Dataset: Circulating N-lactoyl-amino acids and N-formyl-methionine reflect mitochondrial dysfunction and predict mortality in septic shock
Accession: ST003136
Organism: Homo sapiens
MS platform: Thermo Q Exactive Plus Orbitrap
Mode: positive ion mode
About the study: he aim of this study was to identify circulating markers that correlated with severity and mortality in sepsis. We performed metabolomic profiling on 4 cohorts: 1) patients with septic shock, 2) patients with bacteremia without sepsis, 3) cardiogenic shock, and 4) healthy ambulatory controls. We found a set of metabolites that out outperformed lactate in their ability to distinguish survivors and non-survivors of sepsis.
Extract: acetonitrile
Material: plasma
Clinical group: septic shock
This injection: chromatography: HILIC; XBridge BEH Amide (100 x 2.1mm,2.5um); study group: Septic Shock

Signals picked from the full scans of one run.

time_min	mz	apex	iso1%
1.40	115.050	8.5e5	-
1.40	72.044	6.2e5	-
1.40	126.066	5.1e5	-
1.40	97.040	3.2e5	-
1.40	87.055	1.7e5	-
1.42	104.071	3.7e5	-
1.42	115.087	1.8e5	-
1.42	89.071	9.4e4	-
1.44	142.123	3.8e5	-
1.44	146.060	1.8e5	-
1.46	118.065	1.3e5	-
1.46	209.154	1.3e5	-
1.48	363.216	9.7e5	-
1.48	198.128	7.8e5	-
1.48	325.248	5.2e5	-
1.48	846.637	4.6e5	42
1.48	830.567	4.5e5	51
1.48	262.038	2.7e5	-
1.48	131.107	2.7e5	-
1.50	790.574	9.5e5	60
1.50	90.176	8.2e5	-
1.50	89.952	6.7e5	-
1.50	89.728	6.6e5	-
1.50	764.558	6.6e5	-
1.50	750.543	6.1e5	45
1.50	840.621	5.7e5	-
1.50	156.138	4.8e5	-
1.50	876.682	4.6e5	54
1.50	874.667	3.6e5	-
1.50	778.537	3.4e5	57
1.50	822.599	2.6e5	76
1.50	166.144	2.0e5	-
1.52	754.538	9.2e5	69
1.52	850.668	6.3e5	59
1.52	752.558	5.0e5	-
1.52	748.526	2.7e5	-
1.52	195.639	2.5e5	-
1.52	778.574	1.9e5	-
1.52	141.014	1.6e5	-
1.52	88.511	1.5e5	-
1.52	174.149	1.5e5	-
1.54	766.537	9.7e5	41
1.54	764.522	8.3e5	56
1.54	84.394	7.5e5	-
1.54	87.286	7.4e5	-
1.54	84.060	5.9e5	-
1.54	76.776	5.7e5	-
1.54	169.046	5.1e5	-
1.54	82.052	5.0e5	-
1.54	348.138	4.1e5	-
1.54	127.035	3.9e5	-
1.54	724.526	3.9e5	-
1.54	716.558	3.4e5	-
1.54	81.045	3.0e5	-
1.54	289.100	2.6e5	-
1.54	84.171	2.3e5	-
1.54	86.096	2.3e5	-
1.54	111.043	2.1e5	-
1.54	110.060	2.1e5	-
1.54	98.047	1.9e5	-
1.54	431.315	1.8e5	-
1.54	90.289	1.5e5	-
1.54	842.635	1.5e5	-
1.56	135.101	7.4e5	-
1.56	87.510	5.8e5	-
1.56	98.984	5.6e5	-
1.56	742.536	4.2e5	58
1.56	294.160	4.0e5	-
1.56	189.639	3.4e5	-
1.56	70.039	3.0e5	-
1.56	82.950	1.8e5	-
1.58	718.537	9.6e5	36
1.58	716.522	9.5e5	35
1.58	81.505	7.8e5	-
1.58	704.522	7.6e5	44
1.58	720.553	7.3e5	-
1.58	84.731	6.6e5	-
1.58	720.587	5.5e5	44
1.58	130.065	4.3e5	-
1.58	81.617	2.9e5	-
1.58	878.698	2.9e5	-
1.58	190.143	2.9e5	-
1.58	852.680	2.2e5	-
1.58	191.082	1.9e5	-
1.58	87.622	1.7e5	-
1.58	796.524	1.7e5	-
1.58	692.559	1.5e5	-
1.60	125.000	6.1e5	-
1.60	256.300	3.7e5	-
1.60	184.068	3.5e5	-
1.60	798.563	2.5e5	-
1.60	678.507	2.2e5	-
1.62	673.527	7.7e5	36
1.62	78.285	4.9e5	-
1.62	396.311	4.8e5	-
1.62	464.386	4.4e5	-
1.62	717.589	4.3e5	-
1.62	207.149	4.2e5	-
1.62	799.668	4.0e5	-
1.62	100.076	4.0e5	-
1.62	715.575	3.8e5	-
1.62	728.579	3.3e5	-
1.62	904.589	2.7e5	-
1.62	807.634	2.4e5	-
1.62	755.606	1.9e5	-
1.62	781.620	1.9e5	-
1.62	167.107	1.9e5	-
1.62	717.559	1.9e5	-
1.62	90.183	1.6e5	-
1.62	284.116	1.4e5	-
1.62	771.638	1.1e5	-
1.62	78.396	1.0e5	-
1.62	85.027	1.0e5	-
1.64	816.621	7.7e5	44
1.64	818.637	6.1e5	58
1.64	380.361	1.6e5	-
1.64	74.060	1.5e5	-
1.64	157.083	1.2e5	-
1.66	480.344	3.9e5	-
1.66	570.355	3.3e5	-
1.66	844.652	1.5e5	-
1.66	283.108	1.3e5	-
1.66	650.182	1.3e5	-
1.66	203.081	1.0e5	-
1.66	152.128	1.0e5	-
1.66	390.103	8.8e4	-
1.66	169.134	7.1e4	-
1.66	81.053	5.6e4	-
1.68	546.356	8.0e5	32
1.68	568.339	5.3e5	33
1.68	358.295	3.6e5	-
1.68	199.001	3.0e5	-
1.68	216.069	2.5e5	-
1.68	285.123	1.8e5	-
1.68	200.997	1.3e5	-
1.68	179.128	9.3e4	-
1.68	132.102	7.4e4	-
1.68	868.653	5.6e4	-
1.70	510.355	6.5e5	-
1.70	542.323	5.6e5	33
1.70	356.279	4.0e5	-
1.70	366.264	1.8e5	-
1.70	438.297	1.4e5	-
1.70	300.134	1.1e5	-
1.70	329.005	4.5e4	-
1.72	526.292	5.4e5	31
1.72	508.376	4.2e5	28
1.72	554.393	3.3e5	-
1.72	302.215	2.9e5	-
1.72	528.309	2.6e5	-
1.72	104.107	1.5e5	-
1.72	508.340	1.3e5	-
1.72	97.076	4.4e4	-
1.74	502.292	9.0e5	27
1.74	480.308	5.7e5	25
1.74	482.360	4.2e5	31
1.74	534.295	2.7e5	-
1.74	416.316	2.4e5	-
1.74	875.789	1.6e5	-
1.74	84.731	7.9e4	-
1.74	898.784	7.8e4	54
1.74	314.147	5.9e4	-
1.74	924.800	4.5e4	-
1.74	117.102	3.5e4	-
1.76	137.071	5.3e5	-
1.76	734.468	4.4e5	39
1.76	369.351	1.6e5	31
1.76	184.060	1.4e5	-
1.76	872.769	1.1e5	-
1.76	848.769	1.0e5	58
1.76	877.804	8.4e4	-
1.76	846.753	7.0e4	-
1.76	132.044	5.5e4	-
1.76	119.086	5.0e4	-
1.76	256.263	4.7e4	-
1.76	139.123	4.7e4	-
1.76	96.044	3.0e4	-
1.78	175.087	6.9e5	10
1.78	478.293	3.5e5	30
1.78	201.044	3.4e5	-
1.78	330.264	1.9e5	-
1.78	340.248	1.4e5	-
1.78	111.092	1.3e5	-
1.78	141.102	8.4e4	-
1.78	107.967	6.4e4	-
1.78	500.276	5.4e4	-
1.78	113.071	4.6e4	-
1.80	454.293	5.7e5	28
1.80	88.076	4.0e5	-
1.80	365.232	3.4e5	-
1.80	156.102	1.2e5	-
1.80	157.076	9.9e4	-
1.80	414.321	8.4e4	-
1.80	154.086	7.0e4	-
1.80	195.113	6.4e4	-
1.80	916.815	5.0e4	-
1.80	476.276	4.4e4	-
1.80	139.087	4.1e4	-
1.80	905.833	3.8e4	-
1.82	468.308	3.8e5	29
1.82	424.342	3.0e5	-
1.82	427.361	2.5e5	-
1.82	874.785	2.1e5	-
1.82	175.034	1.4e5	-
1.82	337.142	1.1e5	-
1.82	97.040	7.8e4	-
1.84	218.092	7.8e5	12
1.84	400.342	7.0e5	28
1.84	398.326	4.9e5	25
1.84	115.050	3.9e5	-
1.84	725.556	3.0e5	39
1.84	144.102	2.9e5	-
1.84	673.527	1.9e5	-
1.84	179.118	1.2e5	-
1.84	102.055	1.1e5	-
1.84	902.816	1.1e5	-
1.84	173.071	1.0e5	-
1.84	900.800	8.5e4	-
1.84	904.590	7.6e4	-
1.84	873.772	6.5e4	-
1.84	751.572	5.9e4	-
1.84	243.134	5.7e4	-
1.84	169.097	5.1e4	-
1.84	691.566	4.8e4	-
1.84	739.515	4.6e4	-
1.84	99.067	3.4e4	-
1.84	191.008	3.2e4	-
1.86	100.076	8.6e5	5
1.86	86.060	7.1e5	-
1.86	748.484	6.1e5	39
1.86	192.159	2.2e5	-
1.86	316.114	1.9e5	-
1.86	145.076	1.4e5	-
1.86	723.541	1.4e5	53
1.86	396.311	1.2e5	-
1.86	300.143	1.2e5	-
1.86	697.524	5.8e4	-
1.86	394.295	5.3e4	-
1.86	647.512	5.3e4	-
1.86	183.113	4.7e4	-
1.86	585.261	4.2e4	-
1.86	109.101	3.4e4	-
1.86	207.069	3.4e4	-
1.86	170.071	3.3e4	-
1.86	913.795	3.3e4	-
1.86	188.092	3.2e4	-
1.86	114.055	3.0e4	-
1.86	745.622	2.9e4	-
1.88	116.071	4.3e5	-
1.88	372.311	3.3e5	-
1.88	181.072	3.2e5	-
1.88	246.068	1.6e5	-
1.88	582.245	1.5e5	-
1.88	330.246	6.3e4	-
1.88	115.087	5.4e4	-
1.88	650.183	4.5e4	-
1.88	170.081	3.9e4	-
1.88	605.237	3.3e4	-
1.88	124.076	2.8e4	-
1.90	370.295	6.8e5	23
1.90	126.012	3.5e5	-
1.90	303.123	1.2e5	-
1.90	149.071	7.3e4	-
1.90	833.650	6.6e4	62
1.90	155.107	6.0e4	-
1.90	198.033	5.3e4	-
1.90	157.975	4.6e4	-
1.90	138.091	4.3e4	-
1.90	118.050	3.7e4	-
1.90	89.035	3.4e4	-
1.90	155.081	3.2e4	-
1.90	220.108	3.0e4	-
1.92	129.066	6.1e5	7
1.92	87.055	3.3e5	-
1.92	267.052	1.6e5	-
1.92	876.800	1.5e5	-
1.92	308.164	1.4e5	-
1.92	227.060	8.4e4	-
1.92	799.543	5.0e4	-
1.92	208.057	4.5e4	-
1.92	70.029	3.2e4	-
1.92	382.200	3.1e4	-
1.92	125.004	2.8e4	-
1.94	223.054	3.7e5	-
1.94	158.060	1.1e5	-
1.94	570.356	7.1e4	-
1.94	903.819	6.0e4	-
1.94	132.068	5.2e4	-
1.94	199.144	4.6e4	-
1.94	184.170	4.2e4	-
1.94	247.051	3.8e4	-
1.94	352.165	3.3e4	-
1.94	178.090	3.3e4	-
1.94	879.740	2.8e4	-
1.96	225.069	5.5e5	13
1.96	161.018	1.6e5	-
1.96	300.201	1.6e5	-
1.96	283.122	1.2e5	-
1.96	256.175	1.1e5	-
1.96	207.055	1.0e5	-
1.96	270.127	8.5e4	-
1.96	142.086	6.3e4	-
1.96	835.664	5.8e4	-
1.96	283.175	5.7e4	-
1.96	240.181	4.5e4	-
1.96	917.825	4.0e4	-
1.98	195.123	3.9e5	12
1.98	388.254	3.2e5	17
1.98	239.149	3.1e5	14
1.98	200.103	3.1e5	-
1.98	344.228	2.2e5	25
1.98	146.980	1.1e5	-
1.98	147.055	8.4e4	-
1.98	915.812	5.2e4	-
1.98	227.175	5.0e4	-
1.98	176.992	3.9e4	-
1.98	133.101	3.9e4	-
1.98	89.071	3.7e4	-
1.98	315.134	3.6e4	-
1.98	214.064	3.4e4	-
1.98	212.149	3.3e4	-
1.98	564.358	3.3e4	-
1.98	263.025	3.2e4	-
2.00	266.173	6.0e4	-
2.00	309.168	3.9e4	-
2.00	128.953	3.8e4	-
2.00	224.057	3.5e4	-
2.00	296.135	3.3e4	-
2.00	327.201	3.0e4	-
2.02	165.066	8.4e4	-
2.02	298.097	8.0e4	-
2.02	171.113	5.6e4	-
2.04	432.280	2.0e5	24
2.04	258.066	1.2e5	-
2.04	186.126	9.9e4	-
2.04	223.084	6.8e4	-
2.04	89.060	3.6e4	-
2.07	126.091	8.9e5	8
2.07	118.086	8.7e5	-
2.07	243.182	5.8e5	10
2.07	226.180	3.1e5	17
2.07	125.071	1.8e5	-
2.07	101.071	1.3e5	-
2.07	476.306	1.1e5	30
2.07	145.061	9.0e4	-
2.07	289.248	8.0e4	-
2.07	98.060	5.9e4	-
2.07	366.264	4.6e4	-
2.07	904.590	3.7e4	-
2.07	138.055	2.8e4	-
2.07	244.052	2.7e4	-
2.09	212.118	3.5e5	17
2.09	765.482	3.3e5	-
2.09	207.110	3.1e5	9
2.09	125.107	3.0e5	9
2.09	261.065	2.9e5	9
2.09	230.186	1.5e5	-
2.09	258.218	9.9e4	-
2.09	302.244	6.2e4	-
2.09	103.050	4.4e4	-
2.09	303.218	3.3e4	-
2.09	462.202	3.0e4	-
2.09	341.252	2.9e4	-
2.11	244.191	3.4e5	17
2.11	143.118	1.6e5	-
2.11	250.093	1.0e5	-
2.11	251.175	6.5e4	-
2.11	904.830	5.9e4	-
2.11	129.052	5.9e4	-
2.11	93.021	5.9e4	-
2.11	239.048	4.8e4	-
2.11	736.475	4.2e4	-
2.13	138.066	4.1e4	-
2.13	173.129	3.7e4	-
2.17	156.077	1.7e5	-
2.17	384.079	1.6e5	-
2.17	159.076	1.5e5	-
2.17	188.103	8.2e4	-
2.17	148.039	8.1e4	-
2.17	101.035	4.1e4	-
2.17	478.197	3.8e4	-
2.17	84.940	2.9e4	-
2.19	544.339	8.3e5	32
2.19	764.479	7.4e5	-
2.19	104.071	4.7e5	-
2.19	126.895	3.0e5	-
2.19	124.897	2.9e5	-
2.19	546.355	2.0e5	-
2.19	568.339	1.2e5	30
2.19	450.051	1.1e5	-
2.19	766.485	8.5e4	-
2.19	658.287	8.5e4	42
2.19	142.869	8.1e4	-
2.19	508.376	7.9e4	36
2.19	140.871	7.7e4	-
2.19	166.086	5.8e4	-
2.19	527.296	5.2e4	-
2.19	622.228	4.6e4	-
2.19	620.230	4.3e4	-
2.19	508.340	4.0e4	-
